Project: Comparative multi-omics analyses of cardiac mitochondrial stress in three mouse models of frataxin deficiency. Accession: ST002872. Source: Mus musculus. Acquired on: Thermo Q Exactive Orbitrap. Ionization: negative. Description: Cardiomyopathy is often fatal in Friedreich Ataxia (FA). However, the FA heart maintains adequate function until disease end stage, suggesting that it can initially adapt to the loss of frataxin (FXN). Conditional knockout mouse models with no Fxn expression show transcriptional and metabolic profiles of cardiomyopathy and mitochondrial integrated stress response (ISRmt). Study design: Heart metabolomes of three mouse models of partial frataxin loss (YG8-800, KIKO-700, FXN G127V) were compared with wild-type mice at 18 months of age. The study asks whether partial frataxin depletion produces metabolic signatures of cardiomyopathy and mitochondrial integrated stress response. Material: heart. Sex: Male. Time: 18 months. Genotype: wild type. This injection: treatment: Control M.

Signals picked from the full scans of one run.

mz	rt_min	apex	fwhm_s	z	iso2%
149.988	10.22	2.5e4	10	-	-
162.077	10.22	2.5e4	10	-	-
261.064	10.24	1.2e5	5	-	-
254.015	10.24	7.7e4	10	-	-
99.006	10.24	4.8e4	11	-	-
285.063	10.24	4.4e4	5	-	-
151.017	10.24	4.2e4	12	-	-
491.093	10.24	3.2e4	5	-	-
236.065	10.24	2.8e4	7	-	-
188.056	10.24	2.5e4	11	-	-
192.958	10.24	2.3e4	10	-	-
194.045	10.24	1.9e4	11	-	-
170.082	10.24	1.6e4	9	-	-
146.966	10.26	6.2e4	6	-	-
174.992	10.26	5.9e4	15	-	-
161.056	10.26	5.0e4	7	-	-
327.046	10.26	3.8e4	5	-	-
150.042	10.26	2.6e4	28	-	-
114.030	10.26	2.3e4	7	-	-
294.083	10.26	2.3e4	12	-	-
94.980	10.26	2.2e4	24	-	-
320.092	10.26	2.1e4	7	-	-
97.029	10.26	2.0e4	17	-	-
89.029	10.26	2.0e4	17	-	-
208.985	10.28	1.2e5	6	-	-
190.015	10.28	8.5e4	10	-	-
413.071	10.28	7.3e4	6	-	-
182.032	10.28	7.0e4	13	-	-
353.096	10.28	5.9e4	5	-	-
181.966	10.28	5.6e4	5	-	-
138.031	10.28	5.5e4	117	-	-
315.093	10.28	4.0e4	10	-	-
127.999	10.28	3.8e4	16	-	-
100.961	10.28	3.6e4	11	-	-
151.998	10.28	2.5e4	12	-	-
116.972	10.28	2.3e4	9	-	-
250.145	10.28	2.0e4	10	-	-
122.036	10.28	1.4e4	6	-	-
279.076	10.30	1.1e5	5	-	-
304.070	10.30	1.1e5	7	-	-
370.057	10.30	1.1e5	6	-	-
103.004	10.30	8.5e4	41	-	-
335.050	10.30	8.5e4	6	-	-
273.000	10.30	6.2e4	4	-	-
221.066	10.30	3.5e4	57	-	-
168.018	10.30	2.9e4	5	-	-
111.028	10.30	2.8e4	12	-	-
187.010	10.30	2.3e4	5	-	-
145.040	10.30	2.2e4	15	-	-
109.010	10.30	2.2e4	9	-	-
127.076	10.30	1.9e4	9	-	-
137.966	10.30	1.7e4	9	-	-
156.001	10.30	1.6e4	6	-	-
323.079	10.32	1.2e5	8	-	-
303.058	10.32	9.4e4	7	-	-
771.061	10.32	4.5e4	5	-	-
316.034	10.32	3.3e4	5	-	-
202.108	10.32	2.8e4	7	-	-
163.999	10.34	3.5e4	6	-	-
121.040	10.34	2.4e4	55	-	-
106.980	10.36	8.3e4	5	-	-
266.019	10.36	6.6e4	16	-	-
346.990	10.36	4.2e4	14	-	-
177.032	10.36	3.0e4	125	-	-
124.196	10.38	1.2e5	16	-	-
281.996	10.38	1.2e5	19	-	-
140.046	10.38	5.6e4	29	-	-
87.020	10.40	1.0e5	132	-	-
260.044	10.40	5.1e4	7	-	-
112.056	10.42	9.6e4	8	-	-
813.085	10.42	8.4e4	13	2	-
129.092	10.42	5.5e4	11	-	-
115.015	10.42	5.1e4	41	-	-
311.037	10.42	3.6e4	8	-	-
95.025	10.44	8.8e4	133	-	-
394.102	10.44	7.3e4	14	-	-
83.233	10.44	3.5e4	14	-	-
97.124	10.44	2.3e4	12	-	-
158.082	10.46	1.5e5	556	-	-
249.039	10.46	1.1e5	12	-	-
83.234	10.46	6.3e4	8	-	-
125.998	10.48	1.4e5	16	-	-
221.024	10.48	1.2e5	74	-	-
253.013	10.48	1.1e5	9	-	-
503.043	10.50	1.4e5	7	-	-
376.032	10.50	8.6e4	13	-	-
253.022	10.50	7.7e4	6	-	-
179.014	10.50	7.3e4	6	-	-
939.098	10.50	4.2e4	7	-	-
272.072	10.50	3.9e4	14	-	-
112.021	10.50	2.6e4	16	-	-
128.007	10.52	1.5e5	13	-	-
404.056	10.52	9.7e4	13	-	-
628.058	10.52	8.7e4	9	-	-
378.097	10.52	4.0e4	15	-	-
123.673	10.54	1.3e5	13	-	-
521.033	10.54	1.0e5	17	-	-
101.072	10.54	9.9e4	6	-	-
999.607	10.54	7.5e4	15	-	-
128.002	10.54	5.4e4	15	-	-
